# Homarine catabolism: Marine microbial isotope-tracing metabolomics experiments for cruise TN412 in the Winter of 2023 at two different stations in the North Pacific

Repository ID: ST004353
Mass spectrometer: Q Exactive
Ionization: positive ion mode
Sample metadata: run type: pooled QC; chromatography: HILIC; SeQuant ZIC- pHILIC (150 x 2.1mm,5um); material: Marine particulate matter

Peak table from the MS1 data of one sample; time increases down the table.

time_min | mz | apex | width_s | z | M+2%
11.83 | 120.066 | 2.6e5 | 12 | - | -
11.83 | 297.053 | 4.9e4 | 8 | - | -
11.83 | 110.027 | 4.2e4 | 13 | - | -
11.83 | 267.977 | 4.0e4 | 21 | - | -
11.83 | 159.065 | 3.9e4 | 20 | - | -
11.86 | 139.016 | 2.9e5 | 10 | - | -
11.86 | 213.052 | 1.5e5 | 10 | - | -
11.86 | 98.985 | 1.1e5 | 12 | - | -
11.86 | 140.047 | 7.6e4 | 10 | - | -
11.86 | 94.547 | 5.5e4 | 13 | - | -
11.89 | 277.067 | 2.1e5 | 11 | 1 | -
11.90 | 112.087 | 3.0e5 | 4 | - | -
11.90 | 252.144 | 2.7e5 | 4 | - | -
11.90 | 97.077 | 2.3e5 | 4 | - | -
11.90 | 132.102 | 1.8e5 | 4 | - | -
11.90 | 137.082 | 1.7e5 | 5 | - | -
11.90 | 122.072 | 1.5e5 | 4 | - | -
11.90 | 140.082 | 1.5e5 | 4 | - | -
11.90 | 136.064 | 1.1e5 | 5 | - | -
11.90 | 123.067 | 9.0e4 | 6 | - | -
11.90 | 202.108 | 7.9e4 | 14 | - | -
11.90 | 138.066 | 7.7e4 | 5 | - | -
11.90 | 126.066 | 7.6e4 | 4 | - | -
11.90 | 269.087 | 4.3e4 | 14 | - | -
11.92 | 204.123 | 1.4e5 | 7 | - | -
11.92 | 60.058 | 7.1e4 | 12 | - | -
11.92 | 171.077 | 6.9e4 | 11 | - | -
11.92 | 313.051 | 4.7e4 | 8 | - | -
11.92 | 142.086 | 4.0e4 | 34 | - | -
11.92 | 210.073 | 3.3e4 | 10 | - | -
11.94 | 152.093 | 1.8e5 | 10 | - | -
11.94 | 135.067 | 1.7e5 | 9 | - | -
11.94 | 169.058 | 6.9e4 | 9 | - | -
11.94 | 102.055 | 5.1e4 | 18 | - | -
11.94 | 332.083 | 4.9e4 | 11 | - | -
11.94 | 88.058 | 4.9e4 | 11 | - | -
11.94 | 331.049 | 4.7e4 | 8 | - | -
11.94 | 134.064 | 4.0e4 | 14 | - | -
11.94 | 151.090 | 3.8e4 | 11 | - | -
11.94 | 295.144 | 3.5e4 | 8 | - | -
11.94 | 97.029 | 3.3e4 | 11 | - | -
11.94 | 223.064 | 3.3e4 | 11 | - | -
11.95 | 153.090 | 2.2e5 | 10 | - | -
11.95 | 91.055 | 1.2e5 | 31 | - | -
11.95 | 94.546 | 9.6e4 | 15 | - | -
11.95 | 222.953 | 5.7e4 | 45 | - | -
11.95 | 85.042 | 5.3e4 | 8 | - | -
11.95 | 80.980 | 4.9e4 | 209 | - | -
11.95 | 85.029 | 4.6e4 | 12 | - | -
11.95 | 192.069 | 4.5e4 | 10 | - | -
11.95 | 152.087 | 4.3e4 | 7 | - | -
11.95 | 313.176 | 3.1e4 | 52 | - | -
11.95 | 151.084 | 3.0e4 | 8 | - | -
11.97 | 131.047 | 1.9e5 | 11 | - | -
11.97 | 89.055 | 7.0e4 | 8 | - | -
11.97 | 154.087 | 6.7e4 | 12 | - | -
11.97 | 161.092 | 4.1e4 | 11 | - | -
11.98 | 88.076 | 2.7e5 | 16 | - | -
11.98 | 70.066 | 6.8e4 | 52 | - | -
11.98 | 150.087 | 4.0e4 | 13 | - | -
12.00 | 219.048 | 4.8e4 | 21 | - | -
12.01 | 95.050 | 9.6e4 | 24 | - | -
12.01 | 261.056 | 4.5e4 | 7 | - | -
12.01 | 155.043 | 3.7e4 | 11 | - | -
12.01 | 196.974 | 3.0e4 | 42 | - | -
12.03 | 133.061 | 3.2e5 | 11 | - | -
12.03 | 143.049 | 2.1e5 | 72 | - | -
12.03 | 146.093 | 2.0e5 | 10 | - | -
12.03 | 368.897 | 3.6e4 | 30 | - | -
12.03 | 112.051 | 3.3e4 | 15 | - | -
12.03 | 125.108 | 3.1e4 | 71 | - | -
12.05 | 61.040 | 2.7e5 | 25 | - | -
12.05 | 216.123 | 9.1e4 | 11 | - | -
12.05 | 260.912 | 5.2e4 | 31 | - | -
12.06 | 127.073 | 4.4e4 | 64 | - | -
12.06 | 218.955 | 3.3e4 | 48 | - | -
12.06 | 283.067 | 3.1e4 | 8 | - | -
12.06 | 288.924 | 3.1e4 | 37 | - | -
12.08 | 186.944 | 2.9e5 | 54 | 1 | 15
12.08 | 284.927 | 6.9e4 | 34 | - | -
12.08 | 202.922 | 5.6e4 | 51 | - | -
12.08 | 292.908 | 4.3e4 | 39 | - | -
12.08 | 198.008 | 3.9e4 | 31 | - | -
12.08 | 328.905 | 3.2e4 | 35 | - | -
12.09 | 87.056 | 5.3e4 | 22 | - | -
12.09 | 246.932 | 3.9e4 | 18 | - | -
12.11 | 124.004 | 7.5e4 | 177 | - | -
12.11 | 162.929 | 7.0e4 | 48 | - | -
12.11 | 122.970 | 4.3e4 | 26 | - | -
12.13 | 226.937 | 8.9e4 | 45 | - | -
12.13 | 60.058 | 6.2e4 | 16 | - | -
12.13 | 286.151 | 3.5e4 | 10 | - | -
12.13 | 341.104 | 3.2e4 | 42 | - | -
12.14 | 95.050 | 1.0e5 | 11 | - | -
12.14 | 238.951 | 4.2e4 | 49 | - | -
12.14 | 134.081 | 4.0e4 | 12 | - | -
12.14 | 184.083 | 3.4e4 | 11 | - | -
12.16 | 149.024 | 2.9e5 | 699 | 1 | -
12.16 | 245.969 | 4.5e4 | 46 | - | -
12.16 | 237.954 | 3.9e4 | 36 | - | -
12.17 | 178.963 | 8.0e4 | 48 | - | -
12.17 | 366.109 | 4.3e4 | 13 | - | -
12.19 | 94.546 | 7.9e4 | 11 | - | -
12.19 | 139.123 | 3.8e4 | 54 | - | -
12.19 | 261.946 | 3.4e4 | 55 | - | -
12.19 | 239.964 | 3.0e4 | 41 | - | -
12.19 | 112.051 | 3.0e4 | 6 | - | -
12.20 | 245.099 | 1.4e5 | 14 | 2 | -
12.20 | 244.935 | 1.2e5 | 49 | - | -
12.20 | 266.124 | 9.7e4 | 14 | - | -
12.20 | 303.959 | 4.7e4 | 24 | - | -
12.20 | 245.936 | 3.7e4 | 35 | - | -
12.22 | 365.106 | 2.8e5 | 13 | - | -
12.22 | 360.150 | 2.1e5 | 13 | 1 | -
12.22 | 144.982 | 1.4e5 | 334 | - | -
12.22 | 236.953 | 8.7e4 | 44 | - | -
12.23 | 70.066 | 5.7e4 | 12 | - | -
12.23 | 302.925 | 5.2e4 | 44 | - | -
12.23 | 324.077 | 3.9e4 | 49 | - | -
12.23 | 340.036 | 3.3e4 | 8 | - | -
12.25 | 61.040 | 2.7e5 | 17 | - | -
12.25 | 91.055 | 1.0e5 | 6 | - | -
12.26 | 319.114 | 5.8e4 | 13 | - | -
12.28 | 348.071 | 2.4e5 | 15 | - | -
12.28 | 219.990 | 9.0e4 | 55 | - | -
12.28 | 225.207 | 5.3e4 | 116 | - | -
12.28 | 221.024 | 5.2e4 | 74 | - | -
12.28 | 137.984 | 5.0e4 | 5 | - | -
12.28 | 274.274 | 3.9e4 | 83 | - | -
12.28 | 231.983 | 3.3e4 | 44 | - | -
12.30 | 88.040 | 1.1e5 | 11 | - | -
12.30 | 90.092 | 1.1e5 | 509 | - | -
12.30 | 96.958 | 8.6e4 | 96 | - | -
12.30 | 216.095 | 5.0e4 | 32 | - | -
12.30 | 212.938 | 3.3e4 | 31 | - | -
12.31 | 87.045 | 2.4e5 | 9 | - | -
12.31 | 239.985 | 6.5e4 | 39 | - | -
12.31 | 212.074 | 5.1e4 | 26 | - | -
12.31 | 253.965 | 3.4e4 | 48 | - | -
12.31 | 214.971 | 3.1e4 | 17 | - | -
12.33 | 349.074 | 3.1e4 | 10 | - | -
12.34 | 168.044 | 5.6e4 | 46 | - | -
12.34 | 69.034 | 4.9e4 | 8 | - | -
12.34 | 162.076 | 4.4e4 | 13 | - | -
12.36 | 237.987 | 1.3e5 | 55 | - | -
12.36 | 240.142 | 4.5e4 | 110 | - | -
12.38 | 168.012 | 3.2e4 | 10 | - | -
12.39 | 95.050 | 1.0e5 | 11 | - | -
12.39 | 77.039 | 4.7e4 | 41 | - | -
12.39 | 189.994 | 3.5e4 | 10 | - | -
12.39 | 167.068 | 3.4e4 | 26 | - | -
12.41 | 210.097 | 4.0e4 | 13 | - | -
12.42 | 112.051 | 3.9e4 | 7 | - | -
12.42 | 83.018 | 3.4e4 | 79 | - | -
12.42 | 301.956 | 3.2e4 | 11 | - | -
12.44 | 137.984 | 6.0e4 | 55 | - | -
12.44 | 178.123 | 3.7e4 | 50 | - | -
12.44 | 179.028 | 3.3e4 | 12 | - | -
12.45 | 88.076 | 2.4e5 | 17 | - | -
12.45 | 216.095 | 4.8e4 | 7 | - | -
12.45 | 392.288 | 4.0e4 | 25 | - | -
12.47 | 177.994 | 7.9e4 | 10 | - | -
12.47 | 237.019 | 5.3e4 | 9 | - | -
12.48 | 180.062 | 1.3e5 | 12 | - | -
12.48 | 238.045 | 7.1e4 | 10 | - | -
12.48 | 219.098 | 3.7e4 | 13 | - | -
12.48 | 203.114 | 3.5e4 | 10 | - | -
12.48 | 77.039 | 3.5e4 | 6 | - | -
12.50 | 190.071 | 1.2e5 | 9 | - | -
12.50 | 94.546 | 8.0e4 | 23 | - | -
12.50 | 60.058 | 5.9e4 | 9 | - | -
12.50 | 238.052 | 3.9e4 | 10 | - | -
12.51 | 73.533 | 3.8e4 | 26 | - | -
12.53 | 349.124 | 8.6e4 | 10 | - | -
12.55 | 100.113 | 9.3e4 | 57 | - | -
12.55 | 85.042 | 6.0e4 | 8 | - | -
12.56 | 274.069 | 8.0e4 | 9 | - | -
12.56 | 94.547 | 5.9e4 | 7 | - | -
12.58 | 118.062 | 1.6e5 | 10 | - | -
12.58 | 233.124 | 5.2e4 | 11 | - | -
12.58 | 216.096 | 3.8e4 | 9 | - | -
12.58 | 83.537 | 3.7e4 | 40 | - | -
12.59 | 88.076 | 2.6e5 | 21 | - | -
12.59 | 136.064 | 1.1e5 | 6 | - | -
12.59 | 168.079 | 9.1e4 | 20 | - | -
12.59 | 202.071 | 5.3e4 | 9 | - | -
12.61 | 72.081 | 1.1e5 | 40 | - | -
12.61 | 115.123 | 5.5e4 | 91 | - | -
12.62 | 246.156 | 3.1e5 | 9 | - | -
12.62 | 232.004 | 1.6e5 | 14 | - | -
12.62 | 133.060 | 4.6e4 | 11 | - | -
12.62 | 235.036 | 4.4e4 | 11 | - | -
12.62 | 289.995 | 3.9e4 | 14 | - | -
12.62 | 252.108 | 3.8e4 | 15 | - | -
12.62 | 247.982 | 3.1e4 | 11 | - | -
12.64 | 85.042 | 2.1e5 | 6 | 1 | -
12.64 | 170.042 | 1.2e5 | 7 | - | -
12.64 | 229.067 | 9.3e4 | 11 | - | -
12.64 | 339.065 | 9.2e4 | 7 | - | -
12.64 | 171.077 | 7.4e4 | 11 | - | -
